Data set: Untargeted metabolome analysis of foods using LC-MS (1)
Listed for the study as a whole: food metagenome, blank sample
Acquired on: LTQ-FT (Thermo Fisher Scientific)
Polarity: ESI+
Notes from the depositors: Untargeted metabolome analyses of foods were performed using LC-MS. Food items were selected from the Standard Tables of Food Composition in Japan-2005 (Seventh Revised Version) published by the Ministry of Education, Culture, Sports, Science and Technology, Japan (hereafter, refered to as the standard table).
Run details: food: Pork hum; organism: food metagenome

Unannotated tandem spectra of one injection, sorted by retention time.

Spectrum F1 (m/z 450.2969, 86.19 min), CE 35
432.316;100.00

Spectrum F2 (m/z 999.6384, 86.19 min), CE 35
462.485;89.31
473.232;47.34
626.234;100.00
705.621;14.67
820.769;15.80
879.714;59.13
936.309;45.29
969.182;15.80
982.948;65.28

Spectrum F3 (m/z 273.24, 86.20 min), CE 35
136.989;8.88
161.070;7.39
197.031;6.05
202.844;4.67
216.928;5.00
227.036;5.61
227.961;9.23
245.280;5.26
255.160;100.00

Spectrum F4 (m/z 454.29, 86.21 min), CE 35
209.233;3.16
227.088;4.04
241.046;6.15
255.235;9.63
269.275;5.72
283.249;6.38
293.324;13.21
297.230;7.54
311.158;5.66
325.202;8.52
339.253;5.22
393.208;3.43
395.262;15.34
436.256;100.00

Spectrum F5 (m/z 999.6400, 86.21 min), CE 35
755.351;100.00

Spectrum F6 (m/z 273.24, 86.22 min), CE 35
101.015;3.35
125.034;27.25
255.209;100.00

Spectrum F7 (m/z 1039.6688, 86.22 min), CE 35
502.313;12.71
503.469;11.47
504.554;33.72
520.338;100.00
521.352;84.03
522.327;18.53
535.214;7.11
704.026;16.10
942.566;6.67
982.653;5.20
1023.555;4.07

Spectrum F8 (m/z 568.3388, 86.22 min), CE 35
184.182;15.66
318.382;3.04
370.818;8.34
462.972;8.04
464.217;3.56
491.569;3.46
492.408;3.01
533.501;4.61
550.461;100.00

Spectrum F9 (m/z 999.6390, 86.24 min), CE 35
350.043;18.02
594.610;100.00
744.543;45.68

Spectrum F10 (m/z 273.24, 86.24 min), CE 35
136.909;18.13
147.028;21.37
163.013;17.61
169.811;11.99
174.892;14.00
203.176;26.93
215.186;15.44
217.127;18.54
251.082;50.68
255.116;100.00

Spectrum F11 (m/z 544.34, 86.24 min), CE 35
184.030;19.56
484.354;20.54
485.362;10.80
509.487;3.54
526.355;100.00

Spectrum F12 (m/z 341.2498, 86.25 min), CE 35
245.228;4.41
247.267;6.02
305.295;4.88
323.260;100.00

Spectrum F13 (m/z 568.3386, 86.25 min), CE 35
184.171;21.67
381.925;9.65
435.313;13.64
463.131;11.88
466.111;13.49
481.397;26.59
525.309;15.45
531.246;9.12
550.061;36.01
550.662;100.00

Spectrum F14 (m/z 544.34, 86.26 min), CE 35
184.024;21.06
484.337;9.18
485.301;4.22
526.444;100.00

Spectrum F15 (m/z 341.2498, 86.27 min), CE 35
121.118;3.02
247.252;6.75
305.137;5.81
323.347;100.00

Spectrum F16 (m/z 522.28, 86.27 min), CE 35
183.979;46.56
184.979;15.75
186.002;4.23
503.402;100.00
504.351;49.54

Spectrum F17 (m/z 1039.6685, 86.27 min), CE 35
502.578;74.66
503.418;39.53
504.301;4.59
520.296;60.79
521.406;100.00
522.247;60.01
522.860;18.96
663.394;17.57
674.450;5.71
704.603;47.39

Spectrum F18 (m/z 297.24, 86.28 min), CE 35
182.998;6.15
237.184;5.54
239.251;12.10
279.305;100.00
281.100;3.72

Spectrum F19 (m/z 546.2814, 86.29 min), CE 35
269.307;5.50
270.299;4.29
287.242;11.35
288.315;4.10
361.369;21.56
362.346;8.64
441.221;21.74
442.364;10.33
528.218;100.00
529.216;55.13

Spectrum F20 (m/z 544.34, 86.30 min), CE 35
184.058;14.31
483.325;3.60
484.246;9.11
485.423;7.28
526.419;100.00

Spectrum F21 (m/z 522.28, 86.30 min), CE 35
183.972;44.21
185.094;12.29
186.100;5.55
337.315;7.36
503.393;45.85
504.352;100.00

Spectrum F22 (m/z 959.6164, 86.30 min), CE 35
339.385;77.34
454.484;12.85
480.042;100.00
663.437;5.89
725.362;13.33
768.960;4.48
888.504;16.02
922.909;8.38

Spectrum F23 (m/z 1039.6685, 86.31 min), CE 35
502.612;27.10
503.407;16.50
504.307;18.38
520.306;50.24
521.308;100.00
522.225;66.75
562.230;11.98
594.534;17.52
704.346;13.33
705.507;7.40
923.742;12.90
951.472;14.21
1023.673;9.62

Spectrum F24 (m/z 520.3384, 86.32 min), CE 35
183.961;36.60
185.099;10.16
185.962;5.74
263.239;3.63
337.346;9.35
417.174;4.50
503.560;54.88
504.452;100.00

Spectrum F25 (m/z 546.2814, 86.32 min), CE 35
269.179;7.80
270.245;5.94
287.343;9.67
288.288;8.82
361.386;9.69
362.363;27.64
374.209;3.10
441.271;14.88
442.290;39.77
460.086;7.34
528.202;68.75
529.229;100.00

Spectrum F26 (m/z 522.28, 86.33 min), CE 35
184.029;59.81
185.135;19.69
186.141;3.76
337.327;8.80
503.421;100.00
504.387;58.11

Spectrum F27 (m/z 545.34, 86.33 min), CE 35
184.099;4.79
261.093;5.92
449.467;3.00
453.329;12.15
486.218;4.30
499.151;8.73
504.605;3.42
526.449;100.00
527.512;64.60

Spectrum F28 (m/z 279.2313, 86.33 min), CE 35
166.130;9.81
180.054;9.35
182.199;13.11
188.176;14.70
196.175;14.36
210.175;26.64
220.054;10.18
224.228;19.35
240.046;11.44
244.221;61.43
245.193;21.40
249.048;13.02
262.241;100.00
270.804;8.11

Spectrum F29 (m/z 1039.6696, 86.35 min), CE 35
502.402;37.77
520.329;100.00
534.414;5.62
703.420;21.07
980.203;3.92

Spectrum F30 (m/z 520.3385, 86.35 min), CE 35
184.024;45.68
184.987;15.30
186.065;5.71
337.378;9.52
503.425;99.07
504.364;100.00

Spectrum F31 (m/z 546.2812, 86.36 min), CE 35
270.197;4.61
288.339;12.33
357.293;3.20
361.321;25.05
362.325;16.09
375.337;4.99
441.337;19.19
442.288;15.86
528.332;75.24
529.190;100.00

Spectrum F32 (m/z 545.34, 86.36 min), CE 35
184.080;15.19
526.409;100.00
527.517;49.41

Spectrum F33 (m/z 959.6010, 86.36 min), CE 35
339.282;100.00
349.002;10.58
443.256;12.12
472.354;13.00
479.773;24.02
543.341;25.76
613.582;20.54
652.398;5.64
876.413;13.46

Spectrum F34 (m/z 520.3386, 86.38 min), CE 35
183.992;73.10
502.399;100.00

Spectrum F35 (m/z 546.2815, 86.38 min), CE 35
184.050;4.28
269.322;8.72
287.265;8.84
361.329;13.23
441.250;27.10
527.513;25.95
528.244;100.00

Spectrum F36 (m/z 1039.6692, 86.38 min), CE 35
502.422;32.08
520.406;100.00
534.516;8.28
703.368;10.27
980.452;5.23

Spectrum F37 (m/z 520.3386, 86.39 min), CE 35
183.988;47.53
185.013;12.44
186.077;4.38
263.288;3.91
417.141;4.81
502.503;4.15
503.513;83.79
504.315;100.00

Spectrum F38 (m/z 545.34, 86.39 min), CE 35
184.116;17.21
526.424;100.00
527.372;54.49

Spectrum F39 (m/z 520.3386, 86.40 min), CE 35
184.078;72.85
502.403;100.00

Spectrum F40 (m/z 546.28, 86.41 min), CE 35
269.302;6.03
361.432;17.55
441.379;17.32
527.585;55.96
528.255;100.00

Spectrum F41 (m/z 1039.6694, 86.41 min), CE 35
502.041;11.81
502.657;53.81
520.409;100.00
534.063;9.41
703.139;18.36
980.279;4.98

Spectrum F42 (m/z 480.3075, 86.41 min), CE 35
339.314;20.17
340.339;100.00
463.222;8.89

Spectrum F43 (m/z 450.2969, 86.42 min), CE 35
278.247;5.76
296.302;33.67
432.323;100.00
433.413;58.45

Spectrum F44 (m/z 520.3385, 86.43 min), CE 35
184.082;72.71
502.444;100.00

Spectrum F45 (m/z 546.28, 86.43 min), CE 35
183.943;5.53
185.112;4.41
269.202;5.09
361.348;17.97
441.182;21.96
527.454;60.94
528.324;100.00

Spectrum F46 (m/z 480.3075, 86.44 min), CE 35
339.295;27.95
340.300;100.00
463.322;8.46

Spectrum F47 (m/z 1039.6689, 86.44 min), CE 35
501.770;4.53
502.468;35.69
503.377;18.10
520.357;100.00
521.369;54.93
534.335;9.49
703.354;20.45
704.373;9.34
831.638;7.10
1022.496;3.83

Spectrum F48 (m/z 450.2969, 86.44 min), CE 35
296.339;21.33
432.318;100.00
433.375;40.89

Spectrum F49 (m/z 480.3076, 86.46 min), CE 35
339.257;18.40
340.405;100.00
463.343;7.64

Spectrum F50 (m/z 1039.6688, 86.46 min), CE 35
502.461;52.10
503.548;11.66
520.311;100.00
521.385;16.38
535.519;5.03
703.264;11.79
980.380;8.58

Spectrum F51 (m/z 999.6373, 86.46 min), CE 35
461.132;28.76
553.365;66.21
662.755;54.15
846.174;100.00

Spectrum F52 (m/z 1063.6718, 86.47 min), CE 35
502.546;25.93
504.320;4.66
520.480;75.49
526.373;19.41
534.337;23.18
542.535;18.87
544.503;100.00
558.550;15.39
623.353;18.48
727.745;15.27
901.203;9.10
976.595;4.81
1004.837;8.09
1046.104;5.09

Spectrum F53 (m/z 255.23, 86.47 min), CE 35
171.028;11.46
185.155;11.10
199.006;4.37
213.110;3.64
219.130;31.05
237.114;100.00

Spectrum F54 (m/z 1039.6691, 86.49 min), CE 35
502.360;52.69
503.733;39.11
520.332;94.34
521.490;100.00
704.278;15.21
966.338;4.15
981.558;27.15

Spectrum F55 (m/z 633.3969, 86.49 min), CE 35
287.351;70.41
341.810;98.19
355.355;30.86
386.158;97.41
417.396;13.39
419.406;68.02
444.205;49.93
517.067;38.50
583.906;26.95
595.555;32.10
598.499;69.43
615.074;43.77
615.941;27.05
624.571;100.00

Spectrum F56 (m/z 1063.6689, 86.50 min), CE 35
484.466;15.80
502.462;55.13
519.751;14.95
520.650;21.73
526.007;9.16
526.607;13.16
542.372;10.56
544.251;100.00
544.853;4.80
558.811;10.37
623.054;7.37
1004.662;9.11
1045.735;11.68

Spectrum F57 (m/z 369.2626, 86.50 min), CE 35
316.253;4.53
351.270;100.00

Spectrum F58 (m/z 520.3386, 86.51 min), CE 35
184.028;86.13
185.045;7.81
502.440;100.00
503.534;49.24

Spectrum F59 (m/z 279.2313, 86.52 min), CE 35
123.046;15.47
137.017;23.25
151.044;19.37
165.040;15.17
177.156;14.99
179.106;13.42
181.097;17.20
191.116;16.19
195.137;24.62
205.072;16.72
209.145;22.46
223.138;27.91
243.253;70.95
261.324;100.00

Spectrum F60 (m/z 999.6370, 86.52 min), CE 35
517.101;29.57
568.041;100.00
759.356;32.03
